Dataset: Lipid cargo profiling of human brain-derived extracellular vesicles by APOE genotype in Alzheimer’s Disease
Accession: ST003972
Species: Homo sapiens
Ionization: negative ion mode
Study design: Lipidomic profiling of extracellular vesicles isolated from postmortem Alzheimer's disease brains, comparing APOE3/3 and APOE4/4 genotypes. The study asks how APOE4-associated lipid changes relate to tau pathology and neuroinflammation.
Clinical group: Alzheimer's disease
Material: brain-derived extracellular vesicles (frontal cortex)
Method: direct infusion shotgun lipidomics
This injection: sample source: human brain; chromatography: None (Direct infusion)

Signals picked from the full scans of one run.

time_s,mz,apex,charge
2,559.954,5.2e5,-
2,754.943,3.4e5,-
2,820.935,3.4e5,-
2,720.941,3.2e5,-
2,716.525,2.9e5,-
2,854.937,2.6e5,-
2,576.955,2.3e5,-
2,792.557,1.9e5,-
2,770.938,1.9e5,-
2,764.524,1.8e5,-
2,776.439,1.8e5,-
2,870.931,1.7e5,-
2,807.554,1.7e5,-
2,886.926,1.5e5,-
2,843.597,1.5e5,-
2,941.923,1.4e5,-
2,850.525,1.3e5,1
2,593.452,1.2e5,-
2,722.515,1.1e5,-
2,786.933,1.0e5,-
3,654.949,3.7e5,-
3,975.925,2.5e5,-
3,704.946,2.4e5,-
3,872.533,1.0e5,-
3,643.556,9.7e4,-
3,804.940,1.6e5,-
3,670.944,1.6e5,-
4,810.530,8.2e5,-
4,773.536,6.7e5,1
4,726.546,6.5e5,1
4,766.540,4.5e5,1
4,702.517,4.2e5,-
4,673.482,3.5e5,-
4,925.928,3.0e5,1
4,913.584,2.2e5,-
4,930.637,1.5e5,1
4,842.629,1.5e5,1
4,898.510,1.3e5,-
4,850.932,1.3e5,-
4,818.551,1.2e5,-
4,742.499,1.2e5,-
4,790.941,1.2e5,-
4,903.610,1.1e5,-
4,919.677,1.0e5,-
4,794.549,7.2e6,1
4,789.550,6.2e6,-
4,600.514,4.8e6,1
4,835.535,3.7e6,-
4,768.533,2.9e6,1
4,765.570,2.4e6,1
4,844.645,1.4e6,1
4,862.656,1.2e6,1
4,860.640,1.2e6,-
4,822.581,1.2e6,1
4,847.647,9.4e5,-
4,857.520,9.0e5,-
4,816.578,8.2e5,1
4,863.567,8.1e5,1
4,848.639,7.9e5,1
4,766.518,7.9e5,1
4,820.565,6.2e5,1
4,886.609,5.2e5,-
4,883.536,5.2e5,-
4,750.546,5.1e5,1
4,888.670,5.0e5,1
4,878.605,4.9e5,1
4,792.533,4.8e5,1
4,846.551,4.8e5,1
4,856.539,4.4e5,1
4,858.661,4.4e5,1
4,861.552,4.4e5,-
4,909.552,4.3e5,1
4,793.601,4.2e5,1
4,700.530,4.1e5,1
4,872.677,4.0e5,1
4,874.656,4.0e5,1
4,834.624,4.0e5,1
4,762.567,3.7e5,-
4,816.533,3.5e5,-
4,763.554,3.5e5,1
4,679.508,3.4e5,-
4,905.660,3.2e5,-
4,791.544,3.0e5,-
4,744.557,2.9e5,-
4,738.542,2.9e5,-
4,684.608,2.9e5,-
4,844.564,2.6e5,-
4,809.519,2.5e5,-
4,778.578,2.5e5,-
4,728.563,2.4e5,-
4,874.610,2.4e5,-
4,862.611,2.4e5,-
4,877.675,2.3e5,1
4,900.626,2.2e5,-
4,958.923,2.2e5,-
4,877.630,2.1e5,-
4,892.536,2.1e5,-
4,830.522,2.0e5,1
4,584.953,1.7e5,-
4,852.507,1.7e5,-
4,861.663,1.6e5,-
4,827.562,1.6e5,-
4,832.646,1.5e5,-
4,812.582,1.3e5,-
4,810.566,1.3e5,-
4,803.528,1.2e5,-
4,821.519,1.2e5,-
4,807.504,1.1e5,-
4,755.543,1.0e5,-
4,589.498,9.8e4,-
5,747.520,8.5e5,-
5,815.566,4.1e5,-
5,742.541,3.7e5,-
5,771.519,2.2e5,-
5,863.641,2.0e5,-
5,992.925,1.6e5,-
5,880.499,1.5e5,-
5,926.430,1.4e5,-
5,798.566,1.3e5,-
5,808.513,1.2e5,-
5,800.510,1.1e5,-
5,756.520,1.0e5,-
5,909.429,1.0e5,-
5,826.680,9.8e4,-
5,859.535,1.5e5,-
5,575.948,1.4e5,-
6,776.561,2.3e5,-
6,818.583,1.3e5,-
7,832.515,1.2e5,-
7,711.480,1.1e5,-
7,739.511,9.8e4,-
8,840.578,3.1e5,-
8,875.614,1.3e5,-
9,888.563,2.3e5,-
9,752.502,1.2e5,-
9,818.490,1.9e5,-
9,779.582,1.3e5,-
9,798.532,1.1e5,-
9,765.528,1.0e5,-
9,729.565,9.9e4,-
10,743.544,1.9e5,-
10,826.436,1.2e5,-
10,763.527,1.1e5,-
10,806.548,2.9e5,-
10,836.620,1.3e5,-
10,860.596,9.4e4,-
11,749.536,3.7e5,-
11,840.534,1.6e5,-
11,557.322,1.1e5,-
11,909.932,1.1e5,-
11,934.541,1.1e5,-
11,899.532,1.1e5,-
11,973.786,1.0e5,-
11,808.551,4.7e5,-
11,866.594,2.8e5,-
11,610.453,1.5e5,-
11,911.566,1.5e5,-
12,837.550,5.8e5,-
12,849.549,4.1e5,-
12,786.568,2.3e5,-
12,822.530,1.7e5,-
12,865.575,1.4e5,-
12,746.514,1.2e5,-
12,728.526,1.0e5,-
12,694.476,9.8e4,-
13,842.594,2.2e5,-
13,851.640,1.4e5,-
13,917.543,1.1e5,-
13,802.562,3.8e5,-
13,876.672,3.2e5,-
13,887.613,2.7e5,-
13,759.539,2.2e5,-
13,902.606,1.9e5,-
13,775.534,1.6e5,-
13,737.998,1.2e5,-
13,726.442,1.0e5,-
13,756.520,9.7e4,-
14,788.546,1.3e7,-
14,834.531,4.9e6,-
14,786.531,2.8e6,1
14,838.562,1.1e6,1
14,812.547,5.1e5,-
14,876.626,4.2e5,-
14,777.567,3.3e5,-
14,747.499,3.1e5,-
14,740.502,2.4e5,-
14,862.555,2.3e5,-
14,852.578,2.1e5,-
14,841.582,2.0e5,-
14,892.647,2.0e5,-
14,808.934,1.9e5,-
14,932.525,1.9e5,-
14,804.541,1.6e5,-
14,844.536,1.5e5,1
14,715.005,1.5e5,-
14,845.568,1.5e5,-
14,901.548,1.2e5,-
14,812.510,1.2e5,-
14,799.567,9.4e4,-
14,811.533,4.1e5,-
14,802.524,2.7e5,-
17,819.493,1.2e5,-
17,800.935,9.6e4,-
18,699.498,3.3e5,-
18,717.528,1.5e5,-
24,844.608,1.3e5,-
24,821.537,1.1e5,-
24,784.513,1.1e5,-
26,798.566,1.0e5,-
26,617.948,9.9e4,-
26,792.556,1.5e5,-
30,820.514,1.8e5,-
31,818.533,2.0e5,-
31,975.924,1.1e5,-
31,860.676,1.0e5,-
34,867.597,1.6e5,-
35,850.560,1.4e5,-
35,558.333,1.3e5,-
35,643.449,1.1e5,-
35,703.521,1.1e5,-
35,818.550,1.1e5,-
35,728.526,1.0e5,-
35,655.565,9.5e4,-
35,833.520,2.3e5,-
35,769.504,1.1e5,-
35,668.380,1.0e5,-
36,796.563,2.3e5,-
36,762.507,1.6e5,-
36,872.843,1.0e5,-
36,658.573,1.0e5,-
36,575.949,1.0e5,-
36,890.688,1.0e5,-
36,752.502,9.9e4,-
36,843.633,9.5e4,-
37,574.958,1.0e5,-
37,774.531,3.0e5,-
37,776.560,2.3e5,-
37,818.629,9.9e4,-
37,752.560,9.7e4,-
40,807.538,1.1e5,-
41,809.939,9.4e4,-
42,700.486,1.1e5,-
42,776.560,1.8e5,-
42,792.557,1.4e5,-
42,778.540,1.2e5,-
43,723.480,1.1e5,-
50,604.952,1.0e5,-
51,752.559,1.2e5,-
51,757.504,1.1e5,-
52,776.438,1.1e5,-
52,723.982,1.0e5,-
52,784.513,9.4e4,-
54,765.528,1.1e5,-
55,754.577,9.8e4,-
56,916.522,9.4e4,-
56,823.533,1.2e5,-
56,562.316,1.0e5,-
57,860.675,1.3e5,-
57,711.480,1.1e5,-
57,860.596,1.0e5,-
59,798.565,1.1e5,-
59,700.989,1.0e5,1
60,803.565,2.0e5,-
60,817.537,1.9e5,-
72,558.315,9.6e4,-
72,769.504,9.4e4,-
73,659.521,1.3e5,-
73,656.512,1.0e5,-
74,821.632,1.5e5,-
74,818.550,1.3e5,-
74,699.982,9.5e4,-
75,737.997,9.4e4,-
75,888.567,2.1e5,-
76,597.430,1.1e5,-
76,919.676,1.0e5,-
76,737.495,1.1e5,-
78,682.592,2.0e6,1
78,737.538,7.0e5,-
78,775.551,5.2e5,-
78,942.810,1.9e5,-
78,736.507,1.8e5,-
78,792.556,1.7e5,-
78,837.584,1.6e5,-
78,787.570,1.3e5,-
78,881.521,1.3e5,-
78,643.556,1.1e5,-
78,931.640,1.0e5,-
78,729.565,9.6e4,-
81,861.644,7.0e5,-
81,768.569,4.0e5,1
81,846.661,3.0e5,-
81,790.538,2.2e5,-
81,848.655,2.0e5,-
81,825.580,1.9e5,-
81,875.679,1.5e5,-
81,850.648,1.4e5,-
81,826.491,1.4e5,-
81,901.629,1.3e5,-
81,795.598,1.2e5,-
81,784.512,1.1e5,-
81,602.510,1.6e6,-
81,825.550,2.9e5,-
81,863.641,1.9e5,-
81,797.567,1.9e5,1
81,769.519,9.9e4,-
82,850.560,1.5e5,-
82,709.945,1.0e5,-
82,830.520,9.7e4,-
85,781.538,9.7e4,-
87,763.527,1.1e5,-
95,900.527,1.0e5,-
96,722.514,1.1e5,-
98,813.550,2.7e5,-
98,918.666,2.3e5,-
98,858.626,1.3e5,-
98,794.568,1.1e5,-
98,723.498,9.9e4,-
99,760.514,6.6e5,-
99,754.540,1.9e5,-
99,973.786,1.1e5,-
99,866.521,1.1e5,-
99,824.547,5.4e5,-
99,785.555,3.2e5,-
99,768.516,2.2e5,-
99,894.627,1.9e5,-
99,804.518,1.3e5,-
99,949.531,1.1e5,-
99,866.660,1.1e5,-
99,878.669,1.0e5,1
99,765.528,1.0e5,-
100,824.575,3.8e5,-
100,759.519,2.1e5,-
100,834.566,2.1e5,-
100,863.614,1.3e5,-
100,627.477,1.1e5,-
100,772.522,9.8e4,-
100,745.504,1.7e5,-
100,725.478,1.3e5,-
100,919.676,9.8e4,-
100,968.946,9.7e4,-
101,842.935,9.4e4,-
104,627.533,9.6e4,-
110,940.832,1.1e5,-
111,970.943,1.8e5,-
111,973.840,1.3e5,-
111,723.982,1.0e5,-
118,619.919,1.3e5,-
119,780.570,1.7e5,-
119,752.502,1.2e5,-
119,701.496,1.1e5,-
119,903.609,1.1e5,-
122,776.560,1.8e5,-
122,914.586,1.3e5,-
122,757.504,9.7e4,-
122,850.648,1.5e5,-
122,769.519,1.2e5,-
122,842.550,9.5e4,-
125,859.534,1.5e5,-
125,826.560,1.2e5,-
125,890.603,1.1e5,-
127,711.480,1.1e5,-
127,881.502,9.8e4,-
129,819.537,1.1e5,-
129,698.605,9.6e4,-
129,739.511,9.9e4,-
130,701.997,9.7e4,-
134,941.807,2.9e5,-
134,809.553,2.6e5,-
134,893.539,1.3e5,-
134,835.569,1.2e5,-
134,943.806,1.2e5,-
134,770.954,1.2e5,-
134,988.846,9.7e4,-
134,827.521,1.0e5,-
135,738.504,1.4e5,-
135,651.477,1.0e5,-
135,723.480,1.0e5,-
135,769.504,1.0e5,-
136,986.840,3.8e6,1
136,952.838,2.4e6,1
136,598.498,1.7e6,-
136,628.545,1.5e6,1
136,790.554,1.5e6,-
136,701.514,9.4e5,-
136,671.269,7.3e5,-
136,848.545,7.1e5,-
136,784.551,6.0e5,-
136,684.589,6.0e5,-
136,852.845,5.0e5,-
136,800.546,4.4e5,-
136,858.524,4.2e5,-
136,758.536,4.0e5,-
136,832.551,3.6e5,1
136,748.525,3.5e5,-
136,761.518,3.0e5,-
136,887.850,3.0e5,-
136,888.566,2.6e5,-
136,786.568,2.5e5,-
136,974.834,2.4e5,-
136,796.563,2.3e5,-
